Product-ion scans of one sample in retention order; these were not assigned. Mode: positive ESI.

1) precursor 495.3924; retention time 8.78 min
(84.0234 2)
(85.0326 1)
(89.0606 1)
(98.9834 100)
(109.1038 1)
(113.1300 1)
(116.9941 6)
(125.0932 1)
(155.0991 2)
(170.1973 1)
(187.0384 2)
(234.1958 1)
(267.1708 17)
(269.1354 1)
(269.3012 1)
(283.1809 2)
(286.1941 2)
(290.1482 1)
(407.1935 1)
(435.2738 1)
(435.3608 21)
(436.3607 8)
(448.3716 1)
(453.3116 1)
(454.3307 2)
(457.3413 12)
(458.3458 1)
(476.3981 1)
(492.5578 2)
(493.2159 2)
(493.5487 3)

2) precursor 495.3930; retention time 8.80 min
(80.9727 1)
(85.0998 1)
(98.9833 100)
(99.9876 1)
(102.9520 2)
(116.9924 5)
(117.0881 1)
(251.0406 1)
(267.1722 16)
(268.1820 1)
(284.1330 1)
(341.3174 1)
(360.3304 1)
(365.0990 1)
(412.7067 2)
(435.3611 22)
(436.3637 5)
(437.2629 2)
(447.4211 1)
(453.3354 3)
(457.3411 9)
(492.5430 2)
(493.2202 2)
(493.3252 1)

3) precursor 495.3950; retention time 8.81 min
(98.9833 100)
(116.9933 4)
(165.1673 1)
(167.0687 1)
(215.1442 1)
(236.2489 1)
(267.1716 26)
(268.1779 4)
(317.1701 1)
(388.6701 1)
(428.7671 1)
(435.3566 21)
(436.3574 4)
(437.3725 2)
(441.8063 1)
(453.3370 2)
(457.3395 10)
(491.5211 2)
(492.5484 2)

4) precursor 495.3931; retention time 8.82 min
(80.9724 1)
(85.1002 3)
(98.9446 1)
(98.9837 100)
(99.1087 2)
(99.9899 2)
(115.0769 1)
(116.9930 5)
(156.0928 1)
(173.1362 1)
(267.1371 1)
(267.1730 18)
(287.1984 1)
(289.1544 2)
(435.3607 17)
(436.0647 1)
(436.3611 7)
(454.3272 1)
(457.3407 5)
(490.9470 2)
(493.5507 3)

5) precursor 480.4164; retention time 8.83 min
(87.0416 2)
(98.9834 100)
(100.9878 7)
(155.0043 2)
(165.9733 2)
(166.0587 3)
(202.1667 3)
(210.1459 2)
(236.2375 2)
(256.3047 2)
(267.1736 9)
(268.1758 9)
(282.2984 2)
(285.1858 3)
(310.3033 2)
(311.1367 2)
(312.2932 2)
(340.3012 2)
(341.2967 2)
(350.7587 2)
(358.7953 3)
(375.2838 2)
(405.2983 2)
(419.2960 3)
(421.2131 2)
(432.3430 3)
(435.3559 16)
(436.3614 26)
(437.3767 2)
(464.4220 1)
(477.4216 2)
(478.3142 4)
(478.5376 2)

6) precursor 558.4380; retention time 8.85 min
(81.0293 4)
(87.0445 2)
(117.0900 20)
(123.0888 6)
(124.0862 100)
(125.0890 15)
(126.0645 10)
(133.0827 3)
(155.0979 3)
(175.1279 10)
(186.1269 7)
(195.1483 3)
(204.8861 2)
(214.9867 2)
(215.1455 7)
(221.1572 3)
(235.0783 2)
(235.1143 3)
(242.1843 2)
(244.1644 6)
(255.1529 3)
(257.1874 2)
(293.2877 2)
(293.6952 3)
(335.3053 2)
(353.0757 2)
(389.2399 2)
(421.1540 2)
(429.2840 2)
(435.3919 2)
(447.8170 2)
(457.3317 3)
(496.3215 3)
(504.3208 2)
(516.3141 2)
(532.4009 2)

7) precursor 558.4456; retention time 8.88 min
(82.9091 4)
(99.0815 4)
(115.0741 4)
(117.0918 24)
(123.0901 16)
(124.0491 4)
(124.0869 100)
(125.0810 11)
(126.0658 6)
(137.1057 4)
(155.0083 3)
(157.1238 3)
(175.1331 10)
(186.1229 4)
(214.1330 3)
(215.1432 8)
(233.1781 4)
(255.1649 5)
(267.1725 4)
(273.1850 3)
(282.2601 4)
(299.0585 3)
(311.2970 3)
(331.2511 3)
(373.0801 3)
(380.2421 3)
(389.2400 3)
(431.3394 4)
(435.3661 9)
(487.3170 6)
(509.3446 3)
(515.3314 3)
(519.3218 3)
(539.5027 3)
(551.2532 4)
(556.4424 4)

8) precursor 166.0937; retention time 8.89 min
(120.0555 5)
(122.0931 6)
(124.0627 6)
(124.0854 80)
(125.0714 3)
(137.0840 3)
(148.0903 3)
(166.0973 100)

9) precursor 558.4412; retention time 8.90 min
(87.0428 6)
(98.9812 7)
(101.0731 4)
(108.0865 6)
(115.0723 3)
(117.0516 3)
(117.0895 9)
(121.1096 5)
(123.0903 10)
(124.0870 100)
(125.0856 16)
(126.0653 15)
(127.0665 3)
(132.0601 3)
(151.0965 3)
(175.1290 10)
(186.1219 6)
(190.9081 5)
(199.9134 3)
(215.1464 5)
(220.8947 3)
(221.8989 3)
(233.1782 4)
(239.0596 2)
(244.1638 3)
(273.1990 3)
(309.2443 3)
(323.3218 3)
(388.1352 3)
(433.2379 2)
(513.3393 3)
(516.3187 3)
(554.8875 3)
(555.4246 3)
(556.4246 5)
(556.5266 3)

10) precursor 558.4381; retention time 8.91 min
(84.0431 4)
(87.0463 2)
(89.0573 2)
(98.9839 7)
(117.0812 3)
(117.0928 3)
(123.0892 8)
(124.0371 2)
(124.0870 100)
(125.0852 8)
(126.0625 10)
(127.0683 2)
(128.0745 2)
(147.1139 2)
(158.1224 2)
(166.1246 3)
(186.1217 7)
(196.1402 2)
(215.1661 2)
(224.1663 3)
(229.1902 2)
(229.7581 2)
(234.1722 3)
(341.9875 2)
(354.2406 2)
(383.2550 2)
(390.2500 2)
(437.7753 2)
(457.3395 2)
(515.3312 2)
(517.3214 2)
(539.2552 2)
(554.3773 2)
(555.4238 3)
(556.2802 2)
(556.5333 2)

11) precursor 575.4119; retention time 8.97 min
(81.0301 36)
(95.0832 10)
(97.0648 9)
(101.0942 14)
(117.0893 100)
(135.1183 12)
(138.1010 17)
(139.0828 12)
(140.9562 10)
(157.1051 19)
(159.1367 10)
(175.1353 28)
(185.1143 11)
(186.1245 42)
(187.1339 12)
(191.1222 11)
(215.1467 11)
(229.1259 10)
(233.1715 34)
(268.1657 9)
(273.1804 11)
(275.2359 11)
(291.2011 11)
(309.1262 10)
(349.2642 19)
(363.3475 10)
(447.8351 13)
(483.3195 9)
(487.3293 11)
(572.3785 11)
(572.5065 15)
(573.3773 19)
(573.4859 10)
(573.5272 12)
(573.6108 11)
(575.4067 40)

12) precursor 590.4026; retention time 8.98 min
(81.0314 26)
(87.0450 52)
(115.0772 26)
(117.0905 93)
(122.0620 23)
(139.1478 32)
(154.1243 62)
(158.1208 29)
(175.1333 35)
(199.9555 25)
(215.1447 25)
(233.1810 28)
(254.2343 43)
(265.8519 30)
(278.2619 24)
(310.3112 36)
(313.2047 23)
(316.3030 32)
(327.3409 29)
(393.2127 25)
(429.3494 23)
(457.3661 37)
(532.4188 29)
(545.1136 37)
(552.6688 25)
(587.4143 42)
(587.4741 38)
(587.5135 31)
(590.3996 100)

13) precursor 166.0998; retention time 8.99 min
(84.0432 6)
(107.0572 4)
(123.0558 6)
(123.0787 5)
(124.0865 78)
(125.0831 17)
(134.0184 4)
(148.0819 6)
(166.0979 100)

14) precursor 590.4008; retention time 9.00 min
(81.0301 26)
(98.9831 16)
(117.0897 42)
(144.0799 12)
(152.0825 10)
(153.0817 11)
(160.0934 12)
(175.1376 16)
(186.1267 14)
(215.1446 10)
(228.8159 26)
(248.9959 9)
(267.1786 13)
(305.8683 13)
(310.3101 29)
(311.2972 41)
(313.2821 13)
(327.3292 15)
(367.3239 9)
(371.0553 11)
(389.2556 12)
(407.3920 10)
(435.3621 15)
(476.1912 10)
(488.1387 13)
(531.2354 13)
(553.4337 10)
(555.6310 11)
(582.7182 19)
(583.0916 15)
(587.4125 13)
(587.4641 12)
(587.5479 19)
(588.4312 11)
(590.4042 100)

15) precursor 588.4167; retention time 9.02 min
(79.0533 41)
(87.0445 92)
(110.0672 37)
(117.0909 75)
(149.0994 54)
(151.0830 51)
(152.0810 38)
(157.1198 46)
(175.1337 59)
(179.1066 51)
(182.1275 40)
(203.1785 37)
(233.1846 37)
(265.2456 43)
(268.2177 37)
(284.1826 59)
(310.3109 76)
(310.3437 64)
(315.2213 57)
(369.2491 41)
(415.3150 46)
(429.2748 38)
(429.7875 92)
(498.3088 41)
(530.3614 56)
(558.0211 100)
(561.3196 41)
(563.3842 40)
(572.4100 44)
(574.3890 51)
(576.4278 70)
(583.3978 64)
(585.3867 79)
(585.5665 59)
(586.0378 40)
(586.6112 37)

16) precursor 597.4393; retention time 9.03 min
(81.0305 17)
(83.0475 8)
(87.0423 19)
(90.9633 12)
(117.0944 11)
(124.9967 8)
(146.1153 12)
(166.0967 43)
(167.0925 9)
(167.1382 12)
(171.1191 11)
(195.1231 9)
(207.1777 11)
(233.1643 14)
(261.0484 10)
(275.1130 12)
(283.2633 9)
(310.3139 15)
(311.3136 12)
(312.3143 19)
(313.3293 9)
(351.2369 9)
(351.3100 12)
(438.8032 13)
(445.2623 12)
(557.9964 11)
(566.3076 13)
(576.5769 8)
(594.4360 8)
(594.6017 29)
(595.0466 10)
(595.2166 10)
(595.3465 14)
(595.3879 21)
(595.6017 21)
(597.4360 100)

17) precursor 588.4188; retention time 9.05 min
(81.0301 82)
(117.0871 59)
(152.0468 36)
(152.0793 92)
(155.1038 44)
(157.1027 44)
(158.0903 39)
(158.1192 44)
(175.1310 100)
(186.1230 38)
(201.0977 42)
(215.1434 50)
(273.2512 36)
(300.7309 39)
(302.2139 58)
(325.8920 79)
(328.7509 62)
(331.2261 39)
(371.2445 42)
(387.2379 53)
(389.2490 55)
(437.2881 62)
(441.3191 39)
(441.3798 38)
(466.8218 45)
(489.3069 45)
(504.9458 50)
(541.2685 44)
(558.0128 68)
(558.9996 38)
(571.4697 35)
(572.5048 52)
(585.2634 39)
(586.4735 38)

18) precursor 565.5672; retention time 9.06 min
(99.0774 8)
(101.0930 8)
(108.0900 8)
(109.0599 8)
(117.0887 28)
(132.1022 10)
(133.0838 9)
(134.1045 9)
(166.1207 9)
(169.1044 9)
(175.1360 25)
(219.0986 8)
(229.1912 8)
(232.0566 9)
(233.1714 16)
(235.1903 11)
(277.2592 9)
(282.2797 93)
(283.2796 25)
(284.2810 14)
(299.2418 8)
(300.3059 23)
(303.2329 10)
(309.3205 20)
(310.3070 100)
(311.3064 17)
(312.3371 8)
(327.3410 12)
(333.1963 8)
(370.3791 9)
(472.2883 10)
(516.3317 8)
(530.5439 11)
(554.1353 9)
(563.5159 16)
(565.5611 81)

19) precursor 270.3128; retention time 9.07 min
(99.1213 78)
(190.0968 50)
(210.2416 58)
(212.1246 44)
(227.2123 100)
(229.0697 64)
(230.1195 50)
(239.1705 44)
(240.1554 69)

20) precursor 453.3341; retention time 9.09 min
(85.1019 5)
(98.9835 100)
(116.9906 5)
(117.1433 5)
(169.1913 7)
(187.0339 67)
(188.0450 7)
(267.1746 23)
(268.1715 7)
(283.1649 7)
(284.1727 4)
(289.1565 5)
(340.1502 10)
(406.1776 5)
(407.3223 5)
(435.3647 7)
(436.3664 16)
(450.5012 6)
(451.1795 8)
(453.3311 77)

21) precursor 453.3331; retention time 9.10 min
(80.9756 7)
(98.9841 79)
(171.0117 6)
(187.0381 64)
(190.1265 9)
(197.1898 9)
(205.0459 4)
(211.0836 7)
(214.2605 6)
(236.2087 6)
(267.1705 6)
(268.1824 9)
(284.8162 5)
(289.1590 6)
(299.0493 5)
(324.0199 5)
(391.2056 6)
(435.3692 14)
(437.2922 6)
(450.4160 12)
(451.3549 6)
(451.4120 5)
(453.3369 100)

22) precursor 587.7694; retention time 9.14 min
(75.0434 25)
(80.9534 21)
(81.0292 25)
(87.0469 25)
(89.0575 33)
(101.0551 27)
(117.0906 69)
(124.0820 27)
(146.1097 28)
(152.0800 23)
(157.0669 20)
(157.1263 24)
(173.1142 25)
(175.1340 100)
(176.1337 27)
(179.1034 21)
(206.1384 25)
(208.9240 20)
(217.1085 24)
(219.1313 42)
(234.1885 38)
(240.2413 23)
(252.1727 21)
(255.1522 23)
(266.1881 22)
(267.1379 29)
(456.1152 20)
(480.3257 34)
(505.3374 23)
(509.4001 23)
(556.6329 27)
(558.5115 20)
(569.3864 20)
(570.4159 26)
(585.4459 21)
(585.8934 21)

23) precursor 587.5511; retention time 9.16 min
(80.9451 3)
(89.0580 3)
(99.0776 4)
(117.0884 24)
(118.0951 3)
(135.0661 3)
(139.1173 6)
(145.9997 3)
(146.0909 5)
(146.1105 4)
(150.0667 3)
(151.0864 5)
(151.1419 3)
(152.0819 4)
(157.1147 3)
(175.1319 27)
(185.1887 3)
(233.1793 6)
(263.0958 3)
(291.2250 4)
(292.2178 3)
(299.1472 3)
(305.2318 3)
(311.2835 3)
(343.2575 3)
(405.2187 3)
(417.0809 4)
(531.2456 4)
(575.3991 3)
(583.9216 3)
(584.4004 3)
(584.4747 3)
(584.5258 6)
(585.5132 3)
(586.0463 5)
(587.5516 100)

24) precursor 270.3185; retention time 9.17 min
(85.0989 83)
(98.9832 66)
(141.1651 86)
(198.1459 100)
(230.1321 49)

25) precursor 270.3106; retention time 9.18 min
(84.0942 100)
(85.0971 41)
(99.1154 54)
(135.1150 43)
(156.0077 39)
(171.0236 52)
(182.1132 37)
(224.0721 61)
(231.1220 39)

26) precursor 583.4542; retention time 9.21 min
(85.1028 2)
(87.0444 2)
(99.0801 4)
(101.0935 2)
(117.0959 3)
(133.0960 2)
(140.1161 2)
(142.1576 2)
(147.0903 2)
(149.0805 2)
(151.1196 2)
(158.1272 2)
(175.1252 2)
(203.1793 3)
(212.2340 2)
(267.1651 2)
(282.2847 3)
(298.3107 2)
(310.3137 3)
(320.7413 2)
(321.1628 2)
(331.2259 2)
(349.2640 2)
(373.2465 2)
(385.1075 2)
(420.2262 2)
(435.3629 2)
(495.3163 2)
(497.7921 2)
(565.5751 2)
(580.5264 3)
(580.9104 3)
(581.2469 5)
(581.4159 7)
(581.9177 7)
(583.4547 100)

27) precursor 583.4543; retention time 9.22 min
(81.0297 3)
(98.9859 5)
(115.0690 3)
(117.0901 3)
(146.0540 3)
(147.0469 3)
(148.0977 4)
(149.0900 2)
(151.1263 2)
(152.0785 3)
(170.0037 2)
(175.1324 3)
(177.1110 3)
(185.1136 3)
(198.1150 2)
(203.1282 2)
(241.1592 2)
(242.9801 3)
(252.2387 2)
(283.2726 2)
(291.2210 2)
(297.2685 3)
(403.3601 2)
(477.3072 3)
(479.3130 3)
(486.2751 3)
(563.5446 2)
(564.3740 2)
(574.7839 3)
(580.2499 5)
(580.4218 4)
(581.2130 2)
(581.3668 3)
(581.4117 8)
(581.9335 4)
(583.4521 100)

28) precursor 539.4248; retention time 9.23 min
(85.1024 7)
(87.0447 3)
(90.0538 3)
(101.0681 3)
(102.0755 2)
(111.1177 3)
(117.0898 7)
(157.1256 4)
(175.1323 4)
(187.1077 3)
(199.8355 4)
(199.9126 4)
(200.9035 4)
(256.2328 3)
(256.2646 2)
(264.2698 3)
(269.2638 2)
(281.2997 6)
(282.2790 21)
(284.2935 2)
(285.2930 2)
(299.3005 2)
(323.2130 4)
(344.7735 3)
(371.0975 4)
(414.0605 3)
(429.0985 3)
(447.3388 3)
(479.3336 6)
(532.9663 2)
(536.4857 3)
(537.2285 4)
(537.2932 5)
(537.4789 4)
(537.5377 12)
(539.4242 100)

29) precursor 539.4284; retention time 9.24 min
(82.0735 5)
(101.0712 4)
(109.0730 4)
(117.0904 5)
(120.0764 4)
(134.0750 4)
(141.1580 4)
(161.1302 4)
(181.9004 5)
(200.9131 8)
(223.0594 4)
(225.0374 3)
(266.2815 4)
(267.1764 4)
(274.1185 4)
(281.2629 3)
(282.2771 36)
(283.2833 3)
(284.2674 4)
(284.8107 4)
(299.3158 4)
(311.3030 5)
(311.3355 4)
(369.3740 5)
(418.7734 4)
(445.1254 4)
(479.3227 7)
(518.4460 3)
(520.5202 4)
(520.6033 4)
(524.3948 4)
(536.5704 12)
(537.2523 9)
(537.3217 6)
(537.5357 29)
(539.4319 100)

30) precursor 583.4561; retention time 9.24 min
(87.0423 5)
(98.9813 10)
(101.0936 4)
(108.0829 4)
(109.0996 4)
(115.0726 3)
(117.0888 4)
(147.0927 4)
(150.0970 4)
(166.1002 3)
(174.0681 4)
(175.1356 6)
(185.0804 3)
(213.1654 3)
(215.1489 4)
(230.8931 3)
(247.8848 3)
(267.1735 4)
(289.1533 4)
(298.3083 6)
(310.3057 5)
(314.2809 4)
(435.3579 4)
(436.3616 5)
(457.3342 4)
(485.4137 4)
(522.9525 3)
(545.9371 3)
(558.0165 4)
(563.5311 3)
(565.5598 3)
(581.2915 5)
(581.3444 3)
(581.4283 9)
(581.9085 10)
(583.4555 100)

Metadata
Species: Homo sapiens
Instrument: maXis impact HD
Study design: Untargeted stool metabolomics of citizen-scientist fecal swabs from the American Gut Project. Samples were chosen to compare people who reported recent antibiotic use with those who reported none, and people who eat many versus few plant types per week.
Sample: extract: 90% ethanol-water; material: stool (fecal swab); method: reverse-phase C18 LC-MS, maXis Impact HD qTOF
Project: American Gut Phase 1 - Metabolomics
MassIVE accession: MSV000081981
